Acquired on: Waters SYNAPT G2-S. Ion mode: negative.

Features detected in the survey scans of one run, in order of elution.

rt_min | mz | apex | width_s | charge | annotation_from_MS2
3.96 | 663.171 | 3.2e3 | 17 | - |
3.96 | 295.670 | 2.4e3 | 12 | - |
4.04 | 359.134 | 2.3e4 | 24 | - |
4.04 | 183.103 | 1.7e4 | 17 | - |
4.04 | 709.119 | 1.3e4 | 13 | 1 |
4.04 | 384.997 | 7.9e3 | 17 | 1 |
4.04 | 457.134 | 5.3e3 | 20 | - |
4.04 | 363.165 | 5.0e3 | 17 | - |
4.04 | 427.121 | 4.6e3 | 24 | - |
4.04 | 731.099 | 4.4e3 | 17 | - |
4.04 | 555.242 | 3.1e3 | 36 | - |
4.04 | 245.140 | 2.4e3 | 40 | - |
4.10 | 783.211 | 1.8e6 | 24 | - |
4.10 | 391.103 | 7.0e5 | 17 | 1 |
4.10 | 193.036 | 2.8e5 | 17 | - |
4.10 | 805.193 | 1.8e5 | 24 | - |
4.10 | 175.025 | 7.0e4 | 17 | - |
4.10 | 113.025 | 4.6e4 | 17 | - |
4.10 | 687.137 | 2.9e4 | 13 | - |
4.10 | 413.085 | 1.8e4 | 17 | - |
4.10 | 185.061 | 1.1e4 | 12 | - |
4.10 | 459.090 | 1.0e4 | 17 | - |
4.10 | 131.035 | 7.0e3 | 24 | - |
4.10 | 490.020 | 2.3e3 | 24 | - |
4.18 | 421.113 | 4.5e4 | 17 | - |
4.18 | 387.075 | 8.0e3 | 13 | - |
4.18 | 383.171 | 7.3e3 | 29 | - |
4.18 | 443.147 | 3.7e3 | 13 | - |
4.24 | 287.150 | 5.6e3 | 20 | - |
4.24 | 481.130 | 4.4e3 | 25 | - |
4.24 | 399.128 | 4.0e3 | 28 | - |
4.32 | 447.186 | 1.4e4 | 15 | - |
4.32 | 521.185 | 5.1e3 | 20 | - |
4.32 | 469.168 | 4.0e3 | 15 | - |
4.32 | 453.139 | 3.0e3 | 15 | - |
4.32 | 263.090 | 2.3e3 | 20 | - |
4.38 | 345.155 | 4.8e5 | 20 | 1 | C16H25O8-
4.38 | 485.165 | 1.1e5 | 12 | 1 |
4.38 | 413.142 | 3.0e4 | 20 | 1 | C17H26NaO10-
4.38 | 241.108 | 4.1e3 | 20 | 1 |
4.44 | 187.098 | 9.4e4 | 12 | - | C9H15O4-
4.44 | 209.079 | 3.8e4 | 12 | - | C9H14NaO4-
4.44 | 361.150 | 2.2e4 | 24 | 1 |
4.44 | 443.155 | 4.4e3 | 28 | - |
4.44 | 433.207 | 4.2e3 | 20 | - |
4.44 | 411.200 | 3.9e3 | 15 | - |
4.44 | 277.066 | 3.7e3 | 12 | - |
4.44 | 431.191 | 3.3e3 | 40 | 1 |
4.44 | 311.023 | 2.7e3 | 25 | - |
4.44 | 532.147 | 2.7e3 | 24 | - |
4.52 | 259.028 | 8.4e3 | 12 | - |
4.52 | 373.149 | 7.1e3 | 17 | - |
4.52 | 183.103 | 4.8e3 | 17 | - |
4.52 | 385.185 | 3.6e3 | 32 | - |
4.52 | 411.128 | 2.4e3 | 37 | - |
4.58 | 495.222 | 7.0e4 | 12 | - |
4.58 | 449.202 | 6.0e3 | 28 | 1 |
4.58 | 389.144 | 5.7e3 | 17 | 1 |
4.58 | 385.149 | 5.3e3 | 48 | - |
4.58 | 153.092 | 4.8e3 | 21 | - |
4.58 | 243.124 | 2.8e3 | 20 | - |
4.58 | 219.064 | 2.8e3 | 25 | - |
4.58 | 445.189 | 2.6e3 | 21 | - |
4.58 | 396.111 | 2.4e3 | 28 | - |
4.66 | 345.155 | 4.0e6 | 13 | 1 | C16H25O8-
4.66 | 269.150 | 7.5e5 | 13 | 1 | C13H21N2O4-
4.66 | 713.298 | 4.0e5 | 21 | - |
4.66 | 445.079 | 2.4e4 | 25 | - |
4.66 | 251.140 | 1.6e4 | 13 | - |
4.66 | 145.062 | 1.4e4 | 17 | - |
4.66 | 207.150 | 1.2e4 | 13 | - |
4.66 | 127.052 | 7.9e3 | 17 | - |
4.66 | 716.304 | 4.9e3 | 32 | - |
4.66 | 285.134 | 4.8e3 | 17 | - |
4.66 | 370.077 | 4.5e3 | 13 | - |
4.66 | 375.165 | 3.5e3 | 17 | - |
4.66 | 334.133 | 2.6e3 | 21 | - |
4.72 | 405.176 | 2.8e5 | 17 | 1 |
4.72 | 485.165 | 5.7e4 | 17 | - |
4.72 | 637.293 | 4.4e4 | 13 | 1 |
4.72 | 427.157 | 2.2e4 | 15 | - |
4.72 | 561.289 | 1.5e4 | 13 | - |
4.72 | 445.207 | 1.0e4 | 17 | 1 |
4.72 | 361.186 | 7.7e3 | 20 | - |
4.72 | 269.175 | 2.4e3 | 33 | - |
4.80 | 325.038 | 2.8e4 | 12 | - | C14H13O7S-
4.80 | 267.121 | 1.1e4 | 20 | - |
4.80 | 425.144 | 9.3e3 | 15 | - |
4.80 | 227.129 | 6.0e3 | 24 | - |
4.80 | 429.212 | 3.6e3 | 45 | - |
4.80 | 383.134 | 3.3e3 | 20 | 1 |
4.85 | 363.165 | 5.6e3 | 20 | - |
4.85 | 385.169 | 3.6e3 | 17 | - |
4.85 | 495.143 | 2.6e3 | 17 | - |
4.91 | 413.142 | 4.5e4 | 12 | 1 |
4.91 | 273.043 | 3.0e4 | 12 | - | C11H13O6S-
4.91 | 201.023 | 1.2e4 | 12 | - |
4.91 | 481.129 | 6.0e3 | 12 | 1 |
4.91 | 203.129 | 4.6e3 | 25 | - |
4.91 | 444.072 | 4.5e3 | 17 | - |
